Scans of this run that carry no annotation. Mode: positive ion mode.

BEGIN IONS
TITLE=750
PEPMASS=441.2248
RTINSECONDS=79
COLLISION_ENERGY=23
82.0255 4
299.9232 4
327.9738 5
441.2247 100
END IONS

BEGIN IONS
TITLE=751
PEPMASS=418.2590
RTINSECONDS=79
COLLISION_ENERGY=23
50.6133 77
52.7768 79
56.1174 76
61.4317 81
83.4721 85
88.9783 79
123.7899 74
129.7913 100
196.2534 86
220.2312 77
END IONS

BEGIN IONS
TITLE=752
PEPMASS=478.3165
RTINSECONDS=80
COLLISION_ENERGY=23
107.0206 76
109.9963 74
138.9019 78
208.7803 79
210.2495 74
287.1042 92
305.8173 100
313.1942 84
END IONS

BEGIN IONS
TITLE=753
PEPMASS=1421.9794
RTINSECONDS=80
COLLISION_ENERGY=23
156.0090 12
178.0457 12
508.5071 14
533.4803 12
608.6793 11
740.5540 13
1106.3145 12
1218.6608 12
1421.9858 100
END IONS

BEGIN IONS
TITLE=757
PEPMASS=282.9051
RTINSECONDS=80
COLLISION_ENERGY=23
90.1192 96
99.9759 100
190.9534 93
END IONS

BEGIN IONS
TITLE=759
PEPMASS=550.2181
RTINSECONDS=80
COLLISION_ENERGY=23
62.9266 96
188.7752 80
217.2083 87
348.4206 100
378.9256 98
500.1137 93
END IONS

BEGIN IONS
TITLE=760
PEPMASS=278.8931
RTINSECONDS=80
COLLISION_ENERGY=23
80.9478 100
81.0108 86
END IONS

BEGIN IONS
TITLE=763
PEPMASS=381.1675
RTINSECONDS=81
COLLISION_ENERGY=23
201.0824 5
216.9322 5
349.9107 6
381.1674 100
END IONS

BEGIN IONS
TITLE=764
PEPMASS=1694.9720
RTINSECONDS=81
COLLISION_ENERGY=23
170.8097 22
198.2885 20
203.0852 100
223.3910 25
749.7155 20
802.9399 22
1068.7312 22
1190.1060 23
1259.6353 22
1457.5106 22
END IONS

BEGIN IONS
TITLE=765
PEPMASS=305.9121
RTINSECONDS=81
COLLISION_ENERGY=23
100.9955 94
124.9229 100
129.9671 100
133.9046 93
188.2007 93
221.0263 94
263.8429 88
END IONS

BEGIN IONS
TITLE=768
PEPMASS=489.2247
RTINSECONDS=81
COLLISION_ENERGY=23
71.9409 6
143.8571 6
257.8027 6
283.7924 6
284.0396 6
418.9955 10
430.7035 6
463.1921 6
469.9753 6
489.2252 100
END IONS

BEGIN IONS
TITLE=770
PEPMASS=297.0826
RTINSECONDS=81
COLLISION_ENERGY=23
78.9685 100
88.9784 95
194.0129 98
END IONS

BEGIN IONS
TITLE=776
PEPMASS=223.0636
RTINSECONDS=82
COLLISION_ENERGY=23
55.9512 12
59.8964 11
135.8832 12
207.0335 13
221.0122 13
223.0637 100
END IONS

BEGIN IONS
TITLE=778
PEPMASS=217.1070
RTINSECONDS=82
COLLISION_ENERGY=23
59.0015 17
77.0901 16
81.9882 16
106.1064 17
155.0706 20
217.1060 100
END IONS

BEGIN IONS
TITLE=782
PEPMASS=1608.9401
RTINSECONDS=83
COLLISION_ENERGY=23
200.7746 85
204.6396 78
229.4298 92
248.9088 78
251.0757 100
546.1727 90
END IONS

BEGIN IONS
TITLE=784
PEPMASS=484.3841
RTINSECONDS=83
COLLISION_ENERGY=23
125.8830 47
202.0658 100
316.8138 49
438.0200 46
END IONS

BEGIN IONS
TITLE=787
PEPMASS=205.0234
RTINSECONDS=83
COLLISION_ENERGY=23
88.9782 35
90.8930 9
99.9653 11
109.1484 13
112.1332 10
125.0413 9
205.0231 100
END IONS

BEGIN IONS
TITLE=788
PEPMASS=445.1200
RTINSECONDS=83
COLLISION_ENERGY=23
53.0431 31
70.0601 32
80.0715 37
239.9162 32
348.8057 35
359.0291 100
376.0476 35
442.0663 47
END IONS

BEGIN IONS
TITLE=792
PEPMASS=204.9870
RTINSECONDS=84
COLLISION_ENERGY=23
88.9781 19
154.1140 12
176.1637 10
176.9940 14
204.9874 100
END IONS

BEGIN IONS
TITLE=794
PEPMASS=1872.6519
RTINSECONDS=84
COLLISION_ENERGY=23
203.3858 92
297.3616 95
997.2040 97
1309.8461 100
END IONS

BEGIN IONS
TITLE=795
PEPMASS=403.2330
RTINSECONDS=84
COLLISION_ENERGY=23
57.9912 100
116.8681 92
289.2136 88
320.8549 93
END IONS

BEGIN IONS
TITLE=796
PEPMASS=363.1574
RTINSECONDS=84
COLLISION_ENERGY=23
50.0321 17
65.0453 15
67.0940 16
91.8719 16
172.0405 15
232.2346 15
298.0602 18
353.4031 15
363.1573 100
END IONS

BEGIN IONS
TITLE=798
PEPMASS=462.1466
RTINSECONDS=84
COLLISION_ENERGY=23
54.0120 84
56.0723 83
56.9352 91
90.9856 96
429.0297 100
432.4089 97
END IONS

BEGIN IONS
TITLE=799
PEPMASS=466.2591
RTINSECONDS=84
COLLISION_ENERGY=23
60.9061 80
186.8390 87
197.1738 91
295.9512 100
436.7587 99
END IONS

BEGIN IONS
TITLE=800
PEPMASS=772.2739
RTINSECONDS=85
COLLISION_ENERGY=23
80.9480 100
82.9450 35
124.8742 32
239.0943 32
263.8216 29
302.3665 29
341.3308 32
389.0341 30
501.0121 31
701.1937 30
END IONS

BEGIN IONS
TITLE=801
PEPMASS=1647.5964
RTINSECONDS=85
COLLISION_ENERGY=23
153.3091 79
159.0754 94
170.3708 94
178.5361 91
182.6633 73
303.2301 85
672.0833 95
728.8506 88
1054.1820 88
1215.5815 100
END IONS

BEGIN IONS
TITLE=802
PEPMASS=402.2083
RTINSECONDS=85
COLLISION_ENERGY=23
56.8218 88
58.3351 79
70.9677 94
83.5313 85
107.8341 86
117.9098 88
152.2886 100
164.3655 95
234.2032 85
END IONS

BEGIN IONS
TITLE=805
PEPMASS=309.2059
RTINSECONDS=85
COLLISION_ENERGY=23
59.9365 18
80.9477 100
82.9448 24
210.8820 17
247.0378 15
END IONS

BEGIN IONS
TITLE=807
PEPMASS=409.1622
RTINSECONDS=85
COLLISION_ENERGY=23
133.1076 20
161.1653 21
173.8016 22
197.1118 22
409.1623 100
END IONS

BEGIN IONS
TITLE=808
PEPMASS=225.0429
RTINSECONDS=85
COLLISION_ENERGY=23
85.8948 19
95.8986 20
139.9890 21
222.0423 19
225.0429 100
END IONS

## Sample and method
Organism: Homo sapiens
Acquired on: Thermo Orbitrap Exploris 240
This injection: time: 24 hours post infection; material: cultured fibroblast cells; treatment: mock infection; strain: HFF-hTERT fibroblasts; sample source: Primary human fibroblast cells (HFF); chromatography: Reversed phase; Phenomenex Kinetex C18 (100 x 2.1mm,2.6um)
Data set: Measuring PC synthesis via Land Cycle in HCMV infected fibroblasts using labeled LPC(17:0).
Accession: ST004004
